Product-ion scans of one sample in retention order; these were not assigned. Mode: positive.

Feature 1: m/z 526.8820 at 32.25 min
strong (>30%): 315.2866 316.2913 327.2054 507.4260 524.6165
medium (5-30%): 111.1242 177.1150 272.2954 283.1838 313.2982 357.3281 510.4689 523.5814 525.3629

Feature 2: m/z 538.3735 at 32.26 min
strong (>30%): 133.0854 536.6121
medium (5-30%): 117.0916 134.0915 177.1128 283.1713 284.3285 309.1861 313.3078 353.2137 357.3367 397.2452 406.7464 503.3024

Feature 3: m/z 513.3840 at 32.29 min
strong (>30%): 133.0852
medium (5-30%): 89.0565 111.1147 117.0883 131.0711 134.0879 177.1105 309.1886 313.3087 353.2202 357.3370 371.2309 459.2796 503.3054

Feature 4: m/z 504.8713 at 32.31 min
strong (>30%): 99.0412 131.0695 133.0898 177.1078 309.1885 322.2411 353.2166 376.2148 377.2242 415.1281 415.2634 428.3638 488.3537 502.3661

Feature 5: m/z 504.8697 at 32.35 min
strong (>30%): 95.0802 116.0468 117.0818 157.1998 283.1680 297.2595 311.2358 337.1979 347.2993 428.3847 466.3112 487.3551 489.2612 502.3922

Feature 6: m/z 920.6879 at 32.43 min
strong (>30%): 133.0940 904.6511 905.6637 906.6725
medium (5-30%): 112.1180 177.1071 313.3125 353.2137 743.8607 744.1060 785.3437 883.8557 905.9293 906.8876

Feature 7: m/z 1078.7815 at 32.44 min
strong (>30%): 1078.7789
weak (<5%): 95.0848 109.0962 111.1189 117.0890 125.1360 133.0859 1061.7389 1062.7483

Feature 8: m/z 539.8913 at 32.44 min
strong (>30%): 537.6186
medium (5-30%): 299.3536 536.6152
weak (<5%): 103.0374 127.1412 283.1685 285.3391 298.3453 327.2035 349.2787 521.3815 525.2907 537.3688 537.8248

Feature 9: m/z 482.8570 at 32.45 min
strong (>30%): 133.0892 283.1770 329.3047 481.3501
medium (5-30%): 97.0995 112.1188 285.1694 286.1463 385.0627 443.1435 447.3865 463.4157 467.3665 480.5515

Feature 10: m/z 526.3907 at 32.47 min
strong (>30%): 97.0980 133.0852
medium (5-30%): 95.0816 109.1010 111.1185 117.0915 125.1303 265.1634 309.1884 339.3266 353.2197 415.2500 459.2790 503.2992

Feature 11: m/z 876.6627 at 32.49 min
strong (>30%): 471.1054 860.6344 861.6300
medium (5-30%): 133.0822 313.3125 357.3423 359.3362 397.2344 398.2432 421.7529 472.1012 473.1216 635.3845 862.6522

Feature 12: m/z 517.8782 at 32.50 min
strong (>30%): 97.1091 111.1190 113.0633 269.0826 270.0768 273.1771 275.2420 310.2837 312.1691 327.1980 372.3438 484.4104 503.4015 515.3983

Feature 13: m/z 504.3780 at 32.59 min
strong (>30%): 95.0839 109.1009 111.1129 133.0903 283.1715 309.1892 349.1712 362.2258 383.3544 393.1937 397.2396 415.2468 459.2894 485.3016

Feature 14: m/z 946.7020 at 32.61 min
strong (>30%): 95.0824 96.0826 109.1013 117.0927 133.0842 339.3430 384.3589 397.2384 930.6808 931.6715 946.7027
medium (5-30%): 353.2046 792.2363 932.6960

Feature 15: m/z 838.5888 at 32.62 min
strong (>30%): 838.5965
weak (<5%): 101.0939 291.1988 299.7226 349.2586 415.1682 541.4326 556.4081 598.4612 600.4274 737.5060 797.4977 830.8517 836.3940

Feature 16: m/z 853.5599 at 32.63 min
strong (>30%): 117.0505 314.7410 328.0073 340.2707 348.7616 353.3395 358.3369 381.3060 422.3737 439.1169 460.9157 656.4982 757.5302 772.6188

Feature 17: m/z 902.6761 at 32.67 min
strong (>30%): 111.1175 133.0823 400.2537 886.6592 887.6456
medium (5-30%): 95.0792 109.1031 135.0910 385.3705 416.7884 682.6739 788.5164 820.6941 899.4659

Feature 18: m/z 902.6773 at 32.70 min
strong (>30%): 886.6674 887.6604 888.6736
medium (5-30%): 91.0497 95.0852 98.1043 117.0877 133.0810 439.8609 542.2224 622.4661 635.3943 683.4402 737.9737

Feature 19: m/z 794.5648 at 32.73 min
strong (>30%): 794.5623
weak (<5%): 134.0952 139.1102 230.1853 265.1522 274.1786 287.2044 384.2864 427.3527 468.7849 526.4456 665.9426 779.5297 791.3442

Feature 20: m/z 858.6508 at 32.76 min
strong (>30%): 842.6329 843.6279 858.6514
medium (5-30%): 97.0960 109.1004 111.1125 133.0846 340.3250 383.3534 384.3580 441.2698 592.3507 841.6224 844.6522

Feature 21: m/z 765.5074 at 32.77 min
strong (>30%): 765.5112
weak (<5%): 105.0770 117.1244 128.0433 225.0607 292.7247 308.7311 309.1790 382.2760 427.2771 595.8914 711.5316 727.5616 761.8438

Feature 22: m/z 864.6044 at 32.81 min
strong (>30%): 109.1052 283.2745 309.2524 315.0983 339.3130 346.7328 369.3600 387.0815 467.2504 474.0977 482.1182 751.4964 769.4469 798.5944

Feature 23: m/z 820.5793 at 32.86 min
strong (>30%): 820.5840
weak (<5%): 117.0882 295.2198 311.7338 349.1867 369.6628 480.4117 511.3557 565.5331 667.6552 716.5530 754.5378 805.6509 816.6541

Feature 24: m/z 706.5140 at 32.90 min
strong (>30%): 706.5156
medium (5-30%): 703.5651 704.4818
weak (<5%): 397.2620 411.3478 669.4437 670.4482 686.5321

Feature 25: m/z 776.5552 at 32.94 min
strong (>30%): 776.5542
weak (<5%): 95.0892 350.2536 385.7961 452.9206 484.9767 592.3541 628.7900 679.5579 732.5347 773.5410 774.8313

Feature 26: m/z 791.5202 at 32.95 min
strong (>30%): 791.5250
weak (<5%): 265.1778 324.2057 358.0882 392.2711 427.2811 433.3651 437.3075 447.3045 475.4561 492.3737 511.8693 533.2397 776.6326

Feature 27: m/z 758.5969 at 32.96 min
strong (>30%): 758.5941
weak (<5%): 111.1447 117.1139 301.2743 302.2735 309.1786 321.2457 389.3056 433.3516 442.3006 495.3810 496.3967 536.4147 755.4924

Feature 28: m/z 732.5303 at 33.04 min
strong (>30%): 732.5313
medium (5-30%): 729.5787
weak (<5%): 383.3214 712.5845 713.5562 727.4478 728.5655 730.5813

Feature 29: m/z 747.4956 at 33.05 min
strong (>30%): 747.4984
medium (5-30%): 744.5872 745.5872
weak (<5%): 133.0803 299.2491 380.2815 407.3532 409.7938 417.8076 460.1657 527.3548 710.5250 727.5656 730.5468

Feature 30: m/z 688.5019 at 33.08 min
strong (>30%): 688.5026
weak (<5%): 668.5268 685.5374 686.5657 686.8030

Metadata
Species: Bacteria (unidentified marine isolate)
Acquired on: micrOTOF-Q II
Preparation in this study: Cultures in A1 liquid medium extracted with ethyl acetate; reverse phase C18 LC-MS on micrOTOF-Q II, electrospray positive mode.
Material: bacterial culture extract
Insecticidal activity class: C
Extract: ethyl acetate
Method: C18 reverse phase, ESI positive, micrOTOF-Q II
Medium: A1 liquid medium
Study: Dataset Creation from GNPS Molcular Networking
